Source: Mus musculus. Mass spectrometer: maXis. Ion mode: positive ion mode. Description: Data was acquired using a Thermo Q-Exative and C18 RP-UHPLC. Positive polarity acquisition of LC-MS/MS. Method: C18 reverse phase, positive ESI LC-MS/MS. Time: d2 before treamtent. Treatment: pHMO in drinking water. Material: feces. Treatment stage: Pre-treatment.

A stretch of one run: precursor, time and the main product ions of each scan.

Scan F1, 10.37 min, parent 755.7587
m/z: 87.0369 244.1429 345.1649 374.1844 377.1790 431.2288 448.2458 489.7699 548.2837 563.3059 677.7141 692.3892 701.7076 706.7305 707.0638 707.3997 707.7317 755.7577
height: 1 2 2 2 2 2 2 2 2 2 2 2 2 3 3 5 3 100

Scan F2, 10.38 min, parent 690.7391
m/z: 117.0784 313.1650 405.2008 424.2214 446.2358 447.2417 460.7510 463.2375 467.2524 475.7565 504.2753 505.2771 533.2963 643.3712 665.3771 679.3914 687.3856 688.3976
height: 57 85 78 61 84 83 60 60 79 77 76 67 75 78 62 100 77 76

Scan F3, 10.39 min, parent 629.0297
m/z: 117.0778 175.1163 313.1689 371.2052 380.2061 389.2101 390.2084 409.2243 438.2452 438.7450 447.2451 448.2469 467.2622 496.2791 505.2811 563.3157 621.3538 629.0297
height: 1 1 1 1 2 2 1 2 1 1 2 1 1 1 1 1 2 100

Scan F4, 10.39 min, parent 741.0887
m/z: 249.1481 359.1783 389.2145 417.2170 446.2356 453.2461 475.7556 533.2994 593.3166 637.3459 677.3974 692.0590 692.3939 692.7281 693.0685 693.4028 700.8868 741.0900
height: 2 1 2 1 2 2 1 2 1 2 2 5 4 5 2 2 2 100

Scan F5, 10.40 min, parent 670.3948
m/z: 117.0800 313.1642 380.2099 389.2107 395.2148 395.7138 409.2218 419.2212 424.2280 438.2404 453.2441 453.7470 467.2609 477.2557 482.2679 496.2762 505.2818 511.2800
height: 63 66 56 68 66 52 61 78 100 96 71 70 70 52 57 72 62 61

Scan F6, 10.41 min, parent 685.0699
m/z: 157.0869 175.1185 233.1562 289.1384 351.1841 379.1988 388.2025 438.2420 446.2440 447.2450 504.2727 505.2742 628.7032 629.3606 662.7175 663.0513 682.6990 683.3839
height: 62 67 61 62 61 67 84 90 79 85 85 80 83 62 100 72 62 65

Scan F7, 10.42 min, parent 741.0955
m/z: 117.0791 374.1882 380.7045 409.2327 431.2369 447.2498 460.2509 490.7602 497.2679 519.2736 561.2947 651.3779 692.0670 692.4066 692.7289 693.0843 726.3950 741.0946
height: 1 1 1 1 2 1 2 1 2 1 1 2 2 2 3 1 2 100

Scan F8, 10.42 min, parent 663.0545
m/z: 108.0762 117.0829 351.1938 380.2108 389.2174 409.2250 431.2368 433.2332 460.2558 460.7579 489.2653 491.2654 496.7819 505.2821 563.3263 603.3500 607.3507 663.0518
height: 3 2 2 3 3 2 2 2 3 2 2 3 2 3 2 2 2 100

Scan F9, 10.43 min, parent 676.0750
m/z: 117.0793 186.1086 361.1866 389.2143 409.2270 419.2225 424.2319 447.2510 453.2459 467.2678 477.2568 505.2831 511.2820 621.3580 628.6985 629.0302 629.3639 629.6977
height: 62 44 56 75 44 45 44 70 48 62 60 100 45 59 72 50 55 44

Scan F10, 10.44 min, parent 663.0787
m/z: 117.0851 375.2107 380.2238 389.2280 409.2388 431.2503 433.2573 438.2623 438.7623 447.2635 460.2715 467.2801 489.2989 489.7939 491.2903 563.3358 607.3738 663.0788
height: 2 2 2 1 1 1 1 2 1 3 1 2 2 1 2 2 1 100

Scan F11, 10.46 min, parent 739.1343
m/z: 151.0753 175.1229 186.1155 380.2230 389.2269 403.2244 432.2456 438.7651 447.2714 467.7805 548.3287 692.4305 735.4401 735.7773 736.1172 736.2167 736.4522 736.7782
height: 31 25 20 24 24 21 30 23 45 22 22 49 100 75 58 25 32 26

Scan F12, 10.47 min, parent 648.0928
m/z: 117.0902 215.1421 233.1730 380.2317 389.2410 409.2569 438.2758 438.7833 447.2857 467.2950 467.8036 505.3264 506.3370 524.3307 628.7471 629.0822 629.7430 648.0928
height: 4 3 3 3 4 4 3 4 5 3 3 3 2 3 3 5 3 100

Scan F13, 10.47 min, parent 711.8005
m/z: 99.0784 117.0899 405.2406 431.2675 463.2749 489.8134 579.3537 621.4091 648.0842 662.7656 663.1039 663.4368 663.7736 692.1147 692.4537 709.4495 709.7249 711.8010
height: 2 4 3 2 2 2 2 2 2 3 8 10 5 2 3 2 2 100

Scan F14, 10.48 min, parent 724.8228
m/z: 117.0869 197.1129 409.2555 431.2682 438.2734 439.2689 468.2910 533.3243 555.3469 677.4427 677.7772 678.1136 678.4529 721.1312 721.4668 721.8026 722.1362 722.4595
height: 35 34 37 42 40 60 36 42 59 100 73 100 37 47 72 42 36 35

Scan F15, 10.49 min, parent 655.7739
m/z: 117.0891 375.2273 389.2438 402.2512 409.2596 431.2672 431.7716 433.2691 438.2771 438.7813 447.2800 460.2913 460.7896 467.2934 489.3145 496.3196 518.8346 549.3487
height: 81 57 87 65 75 77 59 75 67 82 100 75 56 68 77 58 53 54

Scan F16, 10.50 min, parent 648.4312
m/z: 108.0831 313.1981 331.2039 351.2211 380.2424 380.7474 389.2431 409.2536 409.7582 438.2810 447.2885 448.2859 467.3004 467.7968 496.8250 505.3264 621.4083 648.4312
height: 2 2 2 3 3 2 4 2 3 3 4 2 2 1 1 2 2 100

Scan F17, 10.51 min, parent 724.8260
m/z: 157.1233 333.1799 380.2396 389.2476 391.2255 409.2577 438.2832 439.2692 439.7738 447.2864 497.3107 504.3211 526.3293 555.3553 621.4086 677.4473 721.1334 721.8051
height: 33 44 52 48 38 100 38 41 44 34 34 43 42 47 49 43 72 45

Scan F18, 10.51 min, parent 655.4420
m/z: 117.0893 373.7353 375.2333 380.2394 389.2430 409.2590 431.2712 431.7751 433.2730 438.2820 447.2821 460.2907 467.2994 487.3177 489.3129 489.8152 491.3061 653.4172
height: 76 56 78 88 75 96 61 64 74 68 100 72 69 58 79 68 61 70

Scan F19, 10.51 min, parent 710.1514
m/z: 117.0892 388.2357 389.2451 446.2739 447.2851 463.2777 467.2999 475.2960 504.3192 505.3231 563.3693 579.3688 621.4112 662.7689 663.1060 663.4380 663.7723 707.1376
height: 18 17 18 39 19 18 18 23 19 40 20 23 18 70 100 33 23 23

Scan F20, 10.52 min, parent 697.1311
m/z: 108.0875 157.1160 175.1293 313.1917 389.2487 395.2528 447.2878 463.2830 482.8091 496.3238 496.8235 593.3821 648.4313 648.7653 649.1022 677.4462 677.7847 697.1292
height: 2 2 2 2 2 2 3 2 2 2 2 2 7 7 4 3 2 100

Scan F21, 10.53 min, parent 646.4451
m/z: 117.0888 186.1233 233.1718 313.1922 371.2350 380.2404 389.2464 409.2614 409.7634 437.2676 438.2819 447.2875 467.2997 496.3216 505.3289 563.3682 621.4119 622.4155
height: 80 58 50 72 51 49 93 85 46 43 71 95 56 43 97 100 95 42

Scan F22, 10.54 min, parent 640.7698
m/z: 117.0895 175.1299 351.2186 371.2348 380.2429 389.2455 409.2596 409.7632 438.2837 438.7863 447.2875 467.3006 467.8047 496.3209 496.8256 503.3122 525.3417 563.3668
height: 42 39 60 38 66 100 89 45 98 60 85 88 56 72 45 40 42 46

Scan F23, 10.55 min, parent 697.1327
m/z: 313.1970 389.2528 395.7531 424.2713 438.2763 447.2885 453.2817 453.7927 477.2983 482.3025 496.3228 511.3316 525.3501 648.0992 648.4307 648.7682 649.0993 697.1332
height: 1 2 1 1 1 2 2 2 2 2 2 2 2 3 3 3 1 100

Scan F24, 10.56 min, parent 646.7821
m/z: 117.0904 186.1226 331.2072 380.2462 380.7434 389.2476 438.2846 447.2875 448.2895 467.3031 467.8049 487.3232 496.3249 505.3271 554.3641 563.3690 621.4140 622.4122
height: 57 44 52 46 52 79 68 100 37 51 44 32 57 72 35 86 67 47

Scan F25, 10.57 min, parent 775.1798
m/z: 117.0935 235.1597 409.2666 424.2621 425.2485 425.2773 512.3260 526.3463 648.4460 696.7970 697.4594 711.4753 711.7982 726.1536 726.4725 726.8133 727.4746 775.1812
height: 2 3 3 3 3 3 3 2 2 4 2 5 4 4 6 7 3 100

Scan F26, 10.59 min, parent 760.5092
m/z: 87.0418 347.2103 359.7304 408.2523 446.2926 447.2906 468.2942 519.3232 648.1029 648.4379 649.1071 711.4765 711.8110 712.1414 712.4763 712.8165 741.1987 760.5092
height: 3 2 2 3 3 3 3 2 3 3 3 8 18 8 9 3 3 100

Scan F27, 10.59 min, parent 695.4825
m/z: 117.0915 328.2032 371.2464 389.2487 424.7691 447.2878 467.3066 482.3134 505.3339 554.3739 621.4112 648.1071 648.4373 648.7695 649.1141 651.4225 679.4568 692.4700
height: 27 19 21 22 21 27 21 34 28 22 19 89 100 60 30 24 22 19

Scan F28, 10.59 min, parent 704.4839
m/z: 115.0736 117.0902 175.1314 186.1232 351.2219 380.2449 388.2372 409.7681 447.2925 475.3013 505.3383 533.3458 648.1002 648.4386 648.7712 649.0950 663.4465 682.1221
height: 34 33 32 39 35 40 36 51 39 43 43 39 84 100 75 54 35 39

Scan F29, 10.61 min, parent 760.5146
m/z: 424.7728 447.2890 453.2950 482.3135 505.3358 519.3310 533.3341 648.1078 648.7686 696.8132 697.1469 709.4651 711.4827 711.8172 712.1531 712.4794 723.4880 760.5148
height: 2 2 2 2 2 3 2 2 2 2 2 2 5 7 4 5 2 100

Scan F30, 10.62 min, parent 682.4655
m/z: 115.0748 117.0911 186.1249 313.2025 375.2428 389.2525 431.2786 431.7856 447.2948 460.8030 496.3241 505.3368 563.3732 663.4462 667.4343 678.9515 679.4652 682.4656
height: 2 3 2 2 2 2 2 2 2 2 2 3 2 2 2 3 2 100

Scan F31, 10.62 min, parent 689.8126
m/z: 366.2345 380.2427 389.2496 424.2772 431.2786 438.2910 447.2973 453.2939 477.3010 482.3182 482.8181 511.3381 511.8455 540.8566 648.1092 648.4402 648.7742 688.2160
height: 36 41 37 39 45 47 46 44 44 65 36 34 57 33 100 54 33 47

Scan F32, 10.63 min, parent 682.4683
m/z: 108.0873 117.0915 375.2384 389.2534 402.2652 409.2685 433.2798 447.2943 467.3111 491.3248 518.3548 549.3612 563.3773 663.1135 665.4574 679.4665 680.4681 682.4683
height: 1 2 1 2 2 2 3 2 1 1 1 2 1 1 1 2 2 100

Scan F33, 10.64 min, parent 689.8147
m/z: 313.2027 361.2229 366.2284 395.2552 409.7760 419.2668 424.2718 424.7746 438.2877 447.2995 453.2993 467.3000 482.3187 511.3355 648.1036 648.4403 667.4407 688.2302
height: 38 42 40 65 37 36 41 56 47 43 51 42 46 39 79 100 34 35

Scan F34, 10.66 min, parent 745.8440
m/z: 157.1251 186.1254 215.1543 410.2576 431.7916 438.2872 467.3086 482.3184 511.3304 540.3644 696.8127 697.1470 697.4791 697.8105 698.1501 726.1453 742.8464 745.8445
height: 1 1 1 1 1 1 2 2 2 1 3 6 4 2 2 2 2 100

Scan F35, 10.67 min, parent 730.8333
m/z: 133.0867 158.9650 322.2120 373.2550 389.2496 496.8263 504.3226 563.3743 576.8942 682.1347 682.4666 682.8044 683.1351 683.4765 692.9504 711.8199 712.1466 730.8332
height: 4 4 3 3 4 3 3 4 3 9 19 13 4 5 3 7 4 100

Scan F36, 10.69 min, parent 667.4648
m/z: 158.9669 175.1338 313.2057 380.2516 389.2585 408.2675 409.2765 438.2950 447.2982 467.3146 467.8151 496.3365 496.8599 505.3453 563.3870 648.1084 648.4538 667.4653
height: 2 1 1 2 2 2 2 2 3 3 1 1 2 3 2 3 2 100

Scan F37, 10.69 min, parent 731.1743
m/z: 424.2844 447.2948 453.2953 495.3379 503.3210 547.3732 562.3723 682.1378 682.4755 682.8069 682.8956 683.1470 683.4767 692.9838 711.8312 723.5019 728.4871 731.1743
height: 2 2 2 2 2 2 2 7 6 9 2 5 4 2 2 2 2 100

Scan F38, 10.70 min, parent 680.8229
m/z: 117.0931 179.1219 380.2554 389.2548 402.7661 409.2740 431.2864 433.2841 438.2942 447.3035 460.3086 467.3166 489.3276 518.3510 607.4125 621.4269 677.8005 678.2201
height: 58 48 77 57 51 47 60 54 60 55 100 47 55 86 53 62 48 60

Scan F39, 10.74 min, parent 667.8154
m/z: 117.0950 313.2100 380.2593 389.2670 409.2829 438.3065 438.8053 447.3127 448.3104 458.3185 467.3259 496.3510 505.3560 506.3536 563.3984 583.4121 621.4421 667.8157
height: 1 1 1 2 1 1 1 2 1 1 2 2 1 1 1 1 1 100

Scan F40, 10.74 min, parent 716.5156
m/z: 99.0860 313.2155 366.2458 375.2540 389.2672 409.2833 424.2918 505.3618 511.8530 667.4842 667.8165 668.1491 668.4943 668.8223 682.2335 696.8312 697.4904 716.5150
height: 2 2 2 2 2 3 3 2 3 3 9 7 3 2 3 4 3 100

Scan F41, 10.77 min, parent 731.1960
m/z: 117.0968 351.2393 389.2701 405.2629 417.2812 446.3078 447.3134 453.3156 475.3268 504.8514 505.3568 553.3839 621.4421 682.1594 682.4939 682.8295 683.5007 731.1964
height: 1 1 2 1 3 2 2 1 1 1 1 1 1 2 2 2 2 100

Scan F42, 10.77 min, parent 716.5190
m/z: 117.0977 380.2620 380.7582 424.2895 447.3109 453.3134 477.3246 496.3529 598.4183 621.4510 665.4773 667.4815 667.8176 668.1545 668.4882 668.8176 697.5018 716.5208
height: 1 1 1 2 2 2 1 2 2 1 1 4 5 5 4 1 1 100

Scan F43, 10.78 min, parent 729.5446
m/z: 347.2128 380.2676 405.2693 409.7935 431.3029 446.3066 446.8079 475.3254 504.3547 505.3572 533.3759 620.4332 682.1619 682.4945 682.8267 683.1688 725.8494 726.1848
height: 25 30 24 36 23 30 27 28 28 35 25 25 100 87 62 29 27 25

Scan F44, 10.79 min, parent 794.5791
m/z: 405.2622 431.7962 460.3202 461.3125 554.3975 590.4162 668.1642 668.8436 682.1678 731.1920 740.5340 745.5429 745.8820 746.1965 746.2188 746.5572 746.8820 794.5784
height: 5 5 4 5 5 5 5 4 5 6 4 5 5 4 8 8 5 100

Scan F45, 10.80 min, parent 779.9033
m/z: 133.0922 352.2438 432.8006 467.8212 568.3987 667.4834 667.8257 668.1544 716.1855 716.5170 730.8695 731.1992 731.5291 731.8635 732.2045 732.5454 777.8890 779.9006
height: 3 4 4 3 5 6 6 6 4 4 9 15 11 6 4 4 4 100

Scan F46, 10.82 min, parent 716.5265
m/z: 419.2826 424.3011 438.3170 447.3179 482.3427 505.3641 511.3644 569.4121 583.4208 621.4524 651.4595 667.4938 667.8297 668.1586 668.4937 679.4974 709.5123 716.5276
height: 1 2 1 1 1 1 1 1 1 1 1 2 3 2 1 1 1 100

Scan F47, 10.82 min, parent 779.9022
m/z: 157.1316 197.1267 410.2719 431.7986 446.8139 491.3441 540.3941 575.4223 665.4667 667.5005 667.8264 668.1501 716.8738 730.8746 731.2029 731.5347 731.8766 779.9023
height: 4 4 5 4 4 6 5 5 4 12 7 5 4 6 12 12 10 100

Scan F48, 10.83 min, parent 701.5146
m/z: 90.9805 175.1405 402.2772 409.2998 409.7851 433.3052 491.3415 496.8697 505.3529 518.3762 605.9460 670.9782 682.1642 682.2277 682.4970 682.8341 699.5151 701.5141
height: 2 3 3 3 3 3 3 3 5 3 3 3 3 3 2 4 3 100

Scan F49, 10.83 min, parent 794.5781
m/z: 345.7271 390.6813 400.7855 403.2728 409.7851 424.7746 445.8311 454.8062 512.3557 526.3723 561.8879 667.4980 667.8107 730.8567 745.8823 746.2102 769.5276 794.5780
height: 4 5 5 5 6 4 4 5 9 6 4 6 6 4 4 5 4 100

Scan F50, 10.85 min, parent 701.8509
m/z: 215.1550 226.9620 352.2413 389.2713 402.2883 409.2888 431.3031 433.2993 438.3186 460.3277 487.3567 489.8475 496.3627 612.4369 659.9860 682.4926 699.7568 701.8500
height: 2 2 2 2 2 2 2 2 2 2 2 2 2 2 2 2 2 100

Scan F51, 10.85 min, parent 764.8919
m/z: 117.0962 433.3027 475.3475 651.4622 665.4805 667.4933 701.8288 702.1923 716.1885 716.5277 716.8612 717.1996 717.5208 729.7509 730.7609 759.3348 761.8883 764.8932
height: 7 5 6 6 4 5 4 4 26 38 28 9 7 5 5 5 4 100

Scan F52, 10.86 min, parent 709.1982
m/z: 361.2332 395.2749 402.7981 409.2889 419.2879 424.2990 425.2900 438.3127 453.3183 467.3347 467.8383 495.3514 496.8613 511.3737 540.3903 667.4901 667.8246 686.8307
height: 36 68 40 48 34 69 38 33 79 58 35 39 33 33 38 100 66 36

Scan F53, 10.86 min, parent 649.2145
m/z: 108.0915 151.0978 358.2401 409.2895 418.2704 458.8324 490.8501 505.8410 534.3510 541.0815 546.7379 562.4256 570.4005 591.9427 645.4804 647.4683 647.5096 649.2151
height: 16 15 15 14 15 14 16 16 17 15 16 18 20 15 15 17 15 100

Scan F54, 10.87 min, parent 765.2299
m/z: 263.2013 328.7247 358.2410 373.2587 388.2615 424.8062 467.3280 475.3379 504.3505 526.3697 691.4990 716.1935 716.5287 716.8625 717.1965 717.5259 762.7155 765.2264
height: 2 3 2 2 2 2 2 3 2 2 2 9 6 10 6 2 2 100

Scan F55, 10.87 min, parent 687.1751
m/z: 108.0939 351.2550 390.2771 409.2945 438.3109 447.3201 467.3470 496.3591 505.3645 525.3723 667.4920 667.8222 668.1656 668.8199 679.4963 682.8535 685.5171 687.1760
height: 4 4 4 4 5 6 5 5 5 3 18 19 8 4 4 4 4 100

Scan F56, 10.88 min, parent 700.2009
m/z: 117.0981 186.1361 226.9625 313.2116 373.2625 375.2576 380.2705 380.7735 402.7828 438.3159 460.3251 460.8268 467.3374 489.3484 665.4863 679.5030 697.0034 697.5154
height: 49 54 73 50 91 71 60 52 69 51 84 57 79 74 49 54 100 58

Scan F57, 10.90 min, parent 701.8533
m/z: 313.2150 322.2228 373.2612 389.2741 402.2835 409.2882 431.3019 438.3147 447.3185 459.3154 460.3246 489.3491 491.3471 496.3553 621.4541 665.4796 679.4979 701.8530
height: 1 1 1 1 1 1 1 1 1 1 1 1 1 1 1 1 2 100

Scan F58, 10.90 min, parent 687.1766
m/z: 293.2093 389.2771 409.2902 438.8146 467.3390 505.3600 525.3740 554.4031 563.4100 621.4525 667.4902 667.8326 668.1684 670.9694 679.4969 683.8395 685.4850 687.1776
height: 2 2 3 2 3 2 3 3 3 2 4 4 2 2 2 3 5 100

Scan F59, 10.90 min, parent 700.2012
m/z: 313.2168 373.2607 380.2670 389.2776 431.3039 433.3011 438.3114 460.3257 460.8263 489.3510 505.3678 518.3741 607.4345 679.4962 696.7539 697.0012 697.2491 697.5065
height: 51 57 53 47 68 47 82 76 47 62 60 75 50 73 66 100 80 58

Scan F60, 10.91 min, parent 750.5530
m/z: 366.2552 375.2698 417.2824 446.3133 447.3220 475.8447 686.5027 701.5174 701.8505 702.1870 702.5157 702.8575 703.1882 707.7629 731.2095 746.2052 747.5508 750.5534
height: 3 3 4 4 3 3 3 11 18 16 6 5 4 3 3 3 3 100

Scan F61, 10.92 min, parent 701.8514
m/z: 233.1875 313.2163 344.2329 364.2543 373.2595 380.2680 389.2719 402.2840 409.2878 429.3039 431.8156 438.3123 447.3172 460.8241 549.3957 607.4362 679.5007 701.8515
height: 1 1 1 1 1 1 1 1 1 1 1 1 2 1 1 1 1 100

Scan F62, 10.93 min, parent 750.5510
m/z: 252.1786 347.2310 409.2897 424.2946 446.3087 496.3586 505.3699 583.4213 679.4936 687.5038 701.5143 701.8519 702.1865 702.5192 702.8425 730.8600 731.5312 750.5507
height: 2 2 3 3 3 3 2 2 2 2 9 10 5 2 7 3 3 100

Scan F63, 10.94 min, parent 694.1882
m/z: 219.1704 373.2585 380.2647 402.2795 409.2910 431.2993 433.3057 438.3108 447.3174 460.3260 467.3315 489.3435 496.8624 505.3576 518.3789 518.8740 547.3918 692.5069
height: 55 98 79 52 89 58 70 57 68 100 66 64 53 68 69 77 50 65

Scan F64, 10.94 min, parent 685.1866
m/z: 175.1434 186.1358 380.2655 389.2729 409.2916 438.3111 447.3195 467.8331 496.3534 505.3605 525.3807 563.4118 564.4083 621.4552 679.5007 682.1608 682.5002 682.8306
height: 61 63 92 63 98 100 75 40 51 88 74 63 53 70 99 55 52 42

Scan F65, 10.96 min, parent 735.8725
m/z: 158.9701 233.1823 343.2428 373.2593 395.2714 424.2887 467.3264 482.8368 511.3706 686.8454 687.1689 687.5052 687.8376 688.1782 716.1888 716.5175 716.8506 735.8722
height: 4 4 4 4 5 4 4 4 6 16 19 22 18 6 4 7 4 100

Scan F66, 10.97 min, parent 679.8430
m/z: 157.1098 273.2009 351.2438 380.2658 381.2635 389.2693 409.2850 438.3127 439.3093 447.3152 458.3250 467.3336 496.3528 496.8580 505.3591 525.3776 525.8852 621.4430
height: 33 34 29 45 30 96 67 100 42 63 31 47 44 40 50 55 30 32

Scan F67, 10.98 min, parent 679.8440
m/z: 115.0822 157.1121 175.1448 233.1878 313.2163 351.7411 389.2754 409.2886 409.7898 438.3121 447.3144 448.3199 467.3347 467.8355 496.3588 496.8573 554.3992 621.4468
height: 40 41 43 41 47 38 56 57 54 97 47 73 74 39 100 36 66 42

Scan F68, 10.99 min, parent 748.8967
m/z: 117.0962 405.2694 409.2824 417.2976 438.8117 446.3096 467.3305 467.8305 475.3400 482.3425 505.3608 562.4080 621.4434 679.4938 701.5110 701.8460 702.1838 702.5205
height: 25 22 22 26 27 22 30 19 26 26 21 35 23 28 100 97 91 23

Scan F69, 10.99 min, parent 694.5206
m/z: 313.2182 321.2048 342.2426 351.2415 380.2642 380.7656 389.2752 402.2843 409.2965 429.3091 431.8082 438.3005 447.3128 460.3255 467.3274 489.8480 525.3710 663.4820
height: 80 53 63 55 100 48 62 89 65 49 50 47 51 67 73 53 52 53

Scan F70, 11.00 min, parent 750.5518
m/z: 117.1019 373.2609 387.2596 388.2685 389.2712 405.2629 446.3128 447.3158 475.8396 496.3625 533.3726 562.4022 679.4974 686.8335 701.5196 701.8510 702.1852 750.5528
height: 2 1 1 2 2 1 2 2 1 1 1 1 2 2 1 3 1 100

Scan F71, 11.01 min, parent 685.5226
m/z: 117.0987 175.1443 351.2448 380.2710 389.2717 409.2911 409.7906 438.3127 438.8146 447.3180 467.3334 496.3561 496.8574 505.3635 563.4071 621.4539 622.4561 679.5001
height: 44 39 44 60 83 74 47 83 71 100 82 71 55 51 61 70 46 68

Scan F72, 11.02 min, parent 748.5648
m/z: 405.2674 409.2927 438.3119 438.8150 447.3156 460.3251 467.8434 475.3334 506.3654 525.8805 562.3979 637.4507 701.5131 701.8569 702.1895 702.5233 745.1923 745.5354
height: 39 31 64 31 37 26 26 27 29 26 27 26 100 72 61 26 30 36

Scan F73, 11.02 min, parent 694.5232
m/z: 99.0858 157.1331 255.0729 373.2586 401.2723 402.7778 408.2756 409.2904 429.3057 447.3108 460.3286 496.3591 496.8545 505.3632 509.8654 518.3690 563.4080 648.1362
height: 66 79 96 68 68 78 72 81 72 78 78 74 76 87 71 100 84 94

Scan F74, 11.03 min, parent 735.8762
m/z: 380.2670 395.2739 409.2941 424.2981 433.3035 438.3115 447.3208 467.3369 496.3585 511.3605 554.9010 686.8367 687.1729 687.5079 687.8460 688.1772 709.4994 735.8761
height: 1 2 1 2 1 1 2 1 1 2 1 4 5 7 2 1 2 100
